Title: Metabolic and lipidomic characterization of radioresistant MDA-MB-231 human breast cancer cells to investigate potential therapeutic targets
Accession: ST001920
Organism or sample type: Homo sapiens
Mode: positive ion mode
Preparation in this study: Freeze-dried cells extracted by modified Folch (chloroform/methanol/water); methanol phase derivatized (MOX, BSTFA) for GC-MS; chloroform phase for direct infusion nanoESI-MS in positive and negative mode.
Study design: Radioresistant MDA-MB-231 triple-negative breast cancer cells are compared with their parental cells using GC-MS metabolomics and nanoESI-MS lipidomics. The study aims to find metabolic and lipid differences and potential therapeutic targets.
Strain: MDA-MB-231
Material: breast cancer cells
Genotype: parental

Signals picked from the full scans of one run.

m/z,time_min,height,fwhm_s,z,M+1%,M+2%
760.0,0.03,3.1e4,1,-,-,-
801.2,0.04,5.1e4,3,-,-,-
1010.8,0.05,5.6e4,1,-,-,-
732.7,0.05,3.8e4,1,-,-,-
1010.4,0.05,3.7e4,3,-,-,-
803.4,0.06,5.8e4,1,-,-,-
506.6,0.06,1.2e5,3,-,-,-
786.4,0.07,6.5e4,4,-,-,-
732.7,0.07,3.9e4,1,-,-,-
1011.6,0.08,9.3e4,2,-,-,-
1033.9,0.08,3.5e4,1,1,47,-
1013.6,0.08,3.3e4,2,-,-,-
786.0,0.09,3.2e4,2,-,-,-
800.9,0.09,5.8e4,2,-,-,-
1010.7,0.09,5.6e4,1,-,-,-
802.3,0.09,5.0e4,3,-,-,-
803.8,0.09,4.9e4,3,-,-,-
786.6,0.10,8.9e4,6,-,-,-
786.0,0.10,3.6e4,1,-,-,-
507.8,0.10,3.6e4,1,-,-,-
734.4,0.10,3.1e4,4,1,53,-
761.9,0.10,4.0e4,1,1,44,-
761.5,0.11,6.8e4,8,1,46,-
733.4,0.11,3.2e4,9,-,-,-
1010.7,0.11,5.4e4,1,-,-,-
788.0,0.11,5.5e4,6,-,-,-
1013.5,0.11,3.5e4,0,-,-,-
507.6,0.11,4.8e4,6,-,-,-
594.9,0.11,3.3e4,7,-,-,-
802.0,0.12,4.9e4,9,-,-,-
788.6,0.12,4.5e4,4,-,-,-
819.3,0.12,4.2e4,1,-,-,-
760.6,0.12,9.8e4,3,-,-,-
1011.9,0.12,8.5e4,4,-,-,-
803.4,0.12,7.6e4,7,-,-,-
803.0,0.13,8.5e4,12,1,54,-
1012.4,0.13,8.2e4,7,-,-,-
1009.3,0.13,4.0e4,6,-,-,-
506.6,0.13,1.1e5,7,-,-,-
732.5,0.13,6.2e4,6,-,-,-
